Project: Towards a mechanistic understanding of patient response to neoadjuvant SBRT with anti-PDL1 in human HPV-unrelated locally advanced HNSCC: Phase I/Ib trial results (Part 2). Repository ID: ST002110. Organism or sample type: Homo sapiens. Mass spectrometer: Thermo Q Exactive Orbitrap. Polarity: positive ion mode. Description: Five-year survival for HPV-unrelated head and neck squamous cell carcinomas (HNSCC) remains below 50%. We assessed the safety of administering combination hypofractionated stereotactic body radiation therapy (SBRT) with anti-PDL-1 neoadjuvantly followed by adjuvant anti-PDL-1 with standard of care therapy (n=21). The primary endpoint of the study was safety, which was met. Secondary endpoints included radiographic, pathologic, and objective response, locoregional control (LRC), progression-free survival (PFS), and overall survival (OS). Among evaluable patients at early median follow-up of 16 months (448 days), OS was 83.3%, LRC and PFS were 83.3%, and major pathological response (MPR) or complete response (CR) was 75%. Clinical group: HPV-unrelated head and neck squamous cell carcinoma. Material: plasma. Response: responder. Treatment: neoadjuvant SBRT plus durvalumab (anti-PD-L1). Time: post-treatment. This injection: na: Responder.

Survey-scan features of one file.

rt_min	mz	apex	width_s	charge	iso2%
3.38	149.082	1.0e4	2	-	-
3.38	137.082	1.0e4	3	-	-
3.38	110.071	9.4e3	2	-	-
3.38	120.056	9.2e3	2	-	-
3.38	148.087	8.8e3	3	-	-
3.38	117.066	8.5e3	5	-	-
3.38	72.044	7.8e3	7	-	-
3.38	216.981	5.5e3	18	-	-
3.38	135.067	5.4e3	3	-	-
3.38	114.074	5.1e3	2	-	-
3.38	75.055	5.0e3	5	-	-
3.38	200.093	4.9e3	7	-	-
3.38	76.039	4.4e3	4	-	-
3.38	197.103	4.0e3	6	-	-
3.38	115.086	3.8e3	10	-	-
3.38	127.086	3.6e3	13	-	-
3.38	133.063	3.0e3	11	-	-
3.38	139.087	2.4e3	31	-	-
3.38	757.620	2.3e3	3	-	-
3.38	468.420	2.3e3	11	-	-
3.38	814.627	2.2e3	13	-	-
3.38	167.101	2.0e3	6	-	-
3.38	482.405	1.6e3	3	-	-
3.38	774.539	1.5e3	7	-	-
3.38	130.050	1.4e3	8	-	-
3.38	124.050	2.2e4	3	-	-
3.38	96.056	8.7e3	5	-	-
3.38	218.104	7.0e3	3	-	-
3.38	134.071	6.5e3	5	-	-
3.38	154.097	5.3e3	5	-	-
3.38	284.294	5.1e3	3	-	-
3.38	150.066	4.1e3	6	-	-
3.38	202.109	3.7e3	4	-	-
3.39	129.958	1.8e3	3	-	-
3.40	131.962	2.5e3	25	-	-
3.40	807.068	2.0e3	3	-	-
3.40	116.082	1.5e3	3	-	-
3.41	766.536	2.2e3	11	-	-
3.41	148.987	2.0e3	6	-	-
3.41	781.617	2.0e3	6	-	-
3.41	741.526	1.9e3	5	-	-
3.42	103.955	1.3e5	10	-	-
3.42	310.310	5.4e4	3	1	-
3.42	155.118	3.2e3	5	-	-
3.42	125.084	2.8e3	4	-	-
3.42	172.103	2.2e3	7	-	-
3.42	748.526	1.9e3	7	-	-
3.42	776.557	1.5e3	5	-	-
3.42	185.007	1.2e3	5	-	-
3.43	81.045	1.4e5	2	1	-
3.43	113.071	1.0e5	3	1	-
3.43	140.082	8.1e4	3	-	-
3.43	99.055	4.6e4	2	-	-
3.43	100.063	3.5e4	3	-	-
3.43	95.060	3.4e4	3	-	-
3.43	179.093	2.8e4	3	-	-
3.43	85.040	2.2e4	2	-	-
3.43	71.060	2.1e4	2	-	-
3.43	98.071	1.6e4	2	-	-
3.43	84.057	1.1e4	4	-	-
3.43	110.071	9.9e3	3	-	-
3.43	68.050	7.7e3	4	-	-
3.43	120.056	6.8e3	3	-	-
3.43	100.039	6.2e3	6	-	-
3.43	87.055	4.7e3	6	-	-
3.43	159.076	4.5e3	4	-	-
3.43	129.958	1.9e3	5	-	-
3.44	94.052	5.1e3	5	-	-
3.44	70.048	1.3e3	4	-	-
3.44	111.067	1.1e3	4	-	-
3.44	103.075	2.2e3	14	-	-
3.44	121.040	1.7e3	16	-	-
3.44	171.943	1.7e3	6	-	-
3.45	103.955	1.5e5	10	-	-
3.45	105.953	6.3e4	22	-	-
3.45	171.100	2.6e4	50	-	-
3.45	158.998	1.1e4	15	-	-
3.45	226.180	7.3e3	11	-	-
3.45	160.996	6.1e3	6	-	-
3.45	214.180	2.7e3	16	-	-
3.45	364.357	2.2e3	14	-	-
3.45	794.060	2.0e3	6	-	-
3.45	268.263	2.0e3	4	-	-
3.45	140.011	1.8e3	5	-	-
3.45	167.999	1.4e3	13	-	-
3.46	213.146	1.2e4	25	-	-
3.46	122.924	5.9e3	3	-	-
3.46	250.177	3.8e3	3	-	-
3.46	112.519	2.8e3	8	-	-
3.46	256.263	1.8e3	9	-	-
3.46	85.067	1.8e3	9	-	-
3.46	743.576	1.8e3	3	-	-
3.46	184.133	1.5e3	6	-	-
3.47	638.336	2.9e4	3	1	8
3.47	659.266	4.6e3	2	-	-
3.47	684.319	3.6e3	2	-	-
3.47	774.598	1.9e3	4	-	-
3.47	254.190	1.8e3	4	-	-
3.47	180.138	1.5e3	3	-	-
3.47	90.091	1.5e3	11	-	-
3.47	138.017	1.5e3	4	-	-
3.48	81.045	1.0e5	4	-	-
3.48	113.071	8.4e4	4	-	-
3.48	99.055	3.7e4	3	-	-
3.48	621.310	2.7e4	3	1	-
3.48	666.368	2.3e4	3	1	-
3.48	643.292	2.2e4	3	1	-
3.48	724.258	1.5e4	3	1	43
3.48	71.060	1.2e4	4	-	-
3.48	370.355	7.0e3	10	-	-
3.48	680.347	7.0e3	3	-	-
3.48	86.060	2.5e3	6	-	-
3.48	93.057	2.4e3	11	-	-
3.48	299.110	2.2e3	12	-	-
3.48	139.050	2.1e3	20	-	-
3.48	195.123	2.0e3	4	-	-
3.48	214.253	1.8e3	10	-	-
3.48	185.988	1.0e3	3	-	-
3.49	296.295	1.1e5	3	1	-
3.49	128.107	5.0e3	14	-	-
3.49	178.159	1.9e3	7	-	-
3.50	140.082	1.2e5	3	-	-
3.50	102.091	5.5e4	12	-	-
3.50	163.098	5.2e4	2	-	-
3.50	179.093	5.1e4	2	-	-
3.50	122.071	4.4e4	2	-	-
3.50	136.087	3.8e4	2	-	-
3.50	161.082	3.2e4	2	-	-
3.50	138.066	1.9e4	4	-	-
3.50	149.082	1.7e4	3	-	-
3.50	148.087	1.4e4	2	-	-
3.50	152.082	1.4e4	2	-	-
3.50	137.082	1.3e4	2	-	-
3.50	135.079	1.1e4	3	-	-
3.50	135.066	1.0e4	3	-	-
3.50	120.056	8.4e3	3	-	-
3.50	200.093	7.4e3	2	-	-
3.50	174.090	5.9e3	3	-	-
3.50	150.066	5.7e3	2	-	-
3.50	167.093	4.9e3	11	-	-
3.50	129.958	1.6e3	3	-	-
3.50	79.042	1.6e3	7	-	-
3.50	336.326	1.6e4	3	1	-
3.52	104.107	2.5e4	6	-	-
3.52	252.174	3.1e3	19	-	-
3.52	229.199	2.1e3	11	-	-
3.54	105.953	4.9e4	2	-	-
3.54	284.294	2.3e3	3	-	-
3.54	172.103	1.9e3	8	-	-
3.54	155.154	1.8e3	10	-	-
3.54	78.031	1.8e3	3	-	-
3.54	200.164	1.4e3	5	-	-
3.54	522.597	1.4e3	5	-	-
3.55	226.159	1.7e3	7	-	-
3.56	110.522	3.3e3	6	-	-
3.56	550.628	2.9e3	8	-	-
3.56	743.576	2.6e3	8	-	-
3.56	746.605	2.0e3	5	-	-
3.56	369.351	2.2e4	10	-	-
3.56	132.035	4.3e3	10	-	-
3.56	164.143	2.9e3	5	-	-
3.56	272.258	2.5e3	12	-	-
3.56	151.123	2.4e3	5	-	-
3.56	184.112	2.2e3	11	-	-
3.56	195.993	2.1e3	32	-	-
3.56	182.018	2.1e3	7	-	-
3.56	135.117	1.8e3	17	-	-
3.56	199.015	1.7e3	4	-	-
3.56	165.983	1.3e3	6	-	-
3.57	218.978	1.7e3	9	-	-
3.57	115.095	1.6e3	16	-	-
3.58	136.022	2.6e4	27	1	-
3.58	359.240	4.9e3	10	-	-
3.58	793.558	2.4e3	2	-	-
3.58	99.092	2.2e3	15	-	-
3.58	748.527	2.2e3	7	-	-
3.58	760.639	1.9e3	5	-	-
3.58	792.551	1.9e3	4	-	-
3.58	195.157	1.7e3	9	-	-
3.58	112.518	1.6e3	6	-	-
3.58	459.302	1.3e3	5	-	-
3.59	139.988	4.8e4	36	-	-
3.59	105.953	3.8e4	4	1	-
3.59	171.149	2.7e4	60	-	-
3.59	158.154	6.3e3	17	-	-
3.59	240.121	5.6e3	9	-	-
3.59	200.070	4.5e3	8	-	-
3.59	366.373	4.0e3	6	-	-
3.59	142.123	3.0e3	6	-	-
3.59	219.976	2.8e3	9	-	-
3.59	212.201	2.6e3	32	-	-
3.59	820.620	2.1e3	6	-	-
3.59	340.348	2.0e3	6	-	-
3.59	212.164	1.9e3	8	-	-
3.59	172.169	1.8e3	11	-	-
3.59	225.138	1.8e3	5	-	-
3.59	190.097	1.5e3	8	-	-
3.59	148.987	1.3e3	4	-	-
3.59	198.185	1.3e3	7	-	-
3.60	118.086	4.4e4	48	-	-
3.60	100.076	3.3e4	45	-	-
3.60	114.091	2.4e4	54	-	-
3.60	125.090	1.8e4	48	-	-
3.60	281.164	1.3e4	33	-	-
3.60	813.618	5.9e3	11	-	-
3.60	233.110	5.5e3	16	-	-
3.60	123.092	4.6e3	10	-	-
3.60	112.021	4.0e3	6	-	-
3.60	130.086	3.7e3	13	-	-
3.60	90.507	3.7e3	6	-	-
3.60	103.095	3.3e3	7	-	-
3.60	152.047	2.1e3	6	-	-
3.60	144.138	1.7e3	4	-	-
3.61	81.045	9.9e4	2	-	-
3.61	140.082	4.8e4	7	-	-
3.61	99.055	3.0e4	2	-	-
3.61	610.184	2.6e4	8	1	41
3.61	71.060	1.2e4	2	-	-
3.61	862.624	9.0e3	4	-	-
3.61	98.071	8.5e3	2	-	-
3.61	138.066	7.9e3	7	-	-
3.61	217.979	7.3e3	8	-	-
3.61	161.082	7.0e3	6	-	-
3.61	884.606	6.6e3	5	-	-
3.61	124.051	6.2e3	4	-	-
3.61	123.055	4.3e3	3	-	-
3.61	724.527	3.3e3	6	-	-
3.61	226.035	2.9e3	14	-	-
3.61	150.103	2.7e3	9	-	-
3.61	108.056	2.4e3	4	-	-
3.61	751.544	2.0e3	4	-	-
3.61	808.075	1.9e3	7	-	-
3.61	770.603	1.9e3	11	-	-
3.61	767.543	1.7e3	6	-	-
3.61	229.141	1.7e3	6	-	-
3.61	180.138	1.5e3	5	-	-
3.61	132.035	3.7e3	5	-	-
3.61	792.588	1.8e3	8	-	-
3.62	122.071	9.5e3	8	-	-
3.62	102.068	5.4e3	16	-	-
3.62	112.519	2.8e3	7	-	-
3.62	140.996	2.5e3	28	-	-
3.62	154.097	2.5e3	7	-	-
3.62	175.098	2.5e3	4	-	-
3.62	89.507	1.9e3	6	-	-
3.62	202.109	1.8e3	6	-	-
3.62	123.100	1.2e3	4	-	-
3.63	536.165	3.2e4	7	-	-
3.63	174.957	8.6e3	8	-	-
3.63	228.007	6.2e3	5	-	-
3.63	135.084	5.6e3	15	-	-
3.63	613.183	4.5e3	8	-	-
3.63	863.628	4.1e3	4	-	-
3.63	539.163	4.0e3	5	-	-
3.63	213.983	3.9e3	8	-	-
3.63	766.537	3.4e3	7	-	-
3.63	885.609	3.3e3	4	-	-
3.63	285.334	2.8e3	16	-	-
3.63	740.522	2.7e3	9	-	-
3.63	795.069	2.4e3	6	-	-
3.63	268.263	2.3e3	9	-	-
3.63	790.622	2.1e3	10	-	-
3.63	757.621	2.1e3	8	-	-
3.63	821.082	1.8e3	4	-	-
3.63	215.089	1.7e3	4	-	-
3.64	84.057	1.4e4	6	-	-
3.64	136.087	7.7e3	5	-	-
3.64	122.924	5.8e3	3	-	-
3.64	148.087	4.7e3	8	-	-
3.64	144.113	2.8e3	5	-	-
3.64	178.991	2.5e3	9	-	-
3.64	91.005	2.1e3	3	-	-
3.64	98.961	1.5e3	10	-	-
3.64	129.958	1.3e3	5	-	-
3.65	134.071	2.9e3	7	-	-
3.65	133.063	2.3e3	10	-	-
3.66	557.094	2.1e4	4	1	40
3.66	537.165	1.4e4	7	-	-
3.66	538.162	9.9e3	7	-	-
3.66	375.214	1.8e3	3	-	-
3.66	814.628	1.7e3	7	-	-
3.66	188.978	1.5e3	4	-	-
3.67	794.566	5.8e3	8	-	-
3.67	160.074	3.5e3	6	-	-
3.67	135.079	3.0e3	7	-	-
3.67	90.507	2.9e3	3	-	-
3.67	104.024	1.6e3	3	-	-
3.67	222.053	1.1e3	3	-	-
3.67	88.112	4.2e4	43	-	-
3.67	865.526	1.7e3	6	-	-
3.67	788.670	1.4e3	5	-	-
3.68	81.045	9.9e4	2	1	-
3.68	82.945	6.3e4	6	-	-
3.68	71.060	1.0e4	2	-	-
3.68	98.071	9.6e3	3	-	-
3.71	163.001	8.4e3	6	-	-
3.72	89.068	1.7e5	9	1	-
3.72	121.974	1.5e5	7	-	-
3.72	585.270	1.0e5	3	1	8
3.72	123.971	5.0e4	7	-	-
3.72	138.906	3.4e4	4	-	-
3.72	140.904	1.9e4	4	-	-
3.72	179.933	1.6e4	4	-	-
3.72	838.509	9.6e3	4	1	-
3.72	256.820	6.0e3	4	-	-
3.72	200.859	5.3e3	4	-	-
3.72	866.540	5.2e3	6	-	-
3.72	135.003	4.9e3	3	-	-
3.72	106.001	4.6e3	3	-	-
3.72	891.543	3.3e3	4	-	-
3.72	746.510	2.9e3	4	-	-
3.72	120.102	2.8e3	5	-	-
3.72	944.467	2.7e3	5	-	-
3.72	324.808	2.6e3	3	-	-
3.72	192.138	2.6e3	20	-	-
3.72	142.901	2.4e3	7	-	-
3.72	864.517	2.1e3	5	-	-
3.73	247.166	4.8e4	4	1	-
3.73	629.234	3.4e4	2	1	-
3.73	236.998	2.5e4	5	-	-
3.73	196.865	1.4e4	3	-	-
3.73	185.115	1.4e4	7	-	-
3.73	299.139	1.1e4	2	-	-
3.73	607.252	1.0e4	2	1	-
3.73	181.930	1.0e4	5	-	-
3.73	584.262	9.3e3	2	-	-
3.73	258.980	9.2e3	4	-	-
3.73	123.964	7.4e3	4	-	-
3.73	248.056	4.9e3	3	-	-
3.73	137.096	4.3e3	3	-	-
3.73	160.996	4.2e3	3	-	-
3.73	127.086	3.8e3	4	-	-
3.73	171.943	3.5e3	3	-	-
3.73	314.779	3.3e3	3	-	-
3.73	225.915	3.2e3	4	-	-
3.73	233.913	3.0e3	3	-	-
3.73	266.849	3.0e3	3	-	-
3.73	342.869	2.9e3	3	-	-
3.73	258.817	2.3e3	3	-	-
3.73	316.776	1.8e3	3	-	-
3.73	80.948	3.5e5	5	-	-
3.73	102.128	3.3e5	4	1	-
3.73	74.096	2.6e5	9	1	-
3.73	90.977	2.5e5	4	-	-
3.73	103.955	2.0e5	4	1	43
3.73	82.945	1.2e5	4	-	-
3.73	88.112	1.0e5	4	1	-
3.73	158.964	9.6e4	3	-	-
3.73	226.951	8.7e4	3	1	-
3.73	216.923	8.1e4	3	-	-
3.73	153.139	6.5e4	3	1	-
3.73	107.967	3.4e4	4	-	-
3.73	86.096	3.3e4	4	-	-
3.73	148.935	3.2e4	4	-	-
3.73	218.920	2.6e4	3	-	-
3.73	206.894	2.3e4	3	-	-
3.73	231.928	1.4e4	4	-	-
3.73	208.891	1.4e4	4	-	-
3.73	198.862	1.4e4	4	-	-
3.73	242.925	1.3e4	3	-	-
3.73	165.925	1.2e4	4	-	-
3.73	118.122	1.1e4	4	-	-
3.73	190.902	1.1e4	4	-	-
3.73	130.159	1.1e4	3	-	-
3.73	232.896	1.1e4	3	-	-
3.73	184.889	9.7e3	3	-	-
3.73	294.939	9.0e3	3	-	-
3.73	150.932	8.8e3	4	-	-
3.73	306.819	8.5e3	4	-	-
3.73	176.143	8.5e3	3	-	-
3.73	106.039	8.4e3	4	-	-
3.73	262.180	8.0e3	3	-	-
3.73	110.071	7.9e3	3	-	-
3.73	274.881	7.5e3	3	-	-
3.73	111.092	6.9e3	4	-	-
3.73	220.865	6.6e3	3	-	-
3.73	308.816	6.6e3	3	-	-
3.73	362.926	6.5e3	2	-	-
3.73	116.143	6.3e3	3	-	-
3.73	352.897	6.1e3	2	-	-
3.73	848.537	5.8e3	3	-	-
3.73	243.941	5.8e3	2	-	-
3.73	90.091	5.5e3	3	-	-
3.73	258.889	5.1e3	2	-	-
3.73	254.823	5.0e3	3	-	-
3.73	278.824	4.7e3	3	-	-
3.73	840.520	4.7e3	3	-	-
3.73	862.509	4.4e3	4	-	-
3.73	242.847	4.4e3	2	-	-
3.73	223.884	3.9e3	4	-	-
3.73	876.570	3.8e3	4	-	-
3.73	225.881	3.7e3	2	-	-
3.73	248.860	3.5e3	3	-	-
3.73	806.060	3.4e3	7	-	-
3.73	171.185	3.4e3	3	-	-
3.73	264.852	3.3e3	2	-	-
3.73	148.112	3.3e3	4	-	-
3.73	189.962	3.2e3	3	-	-
3.73	890.539	3.2e3	4	-	-
3.73	783.515	3.2e3	4	-	-
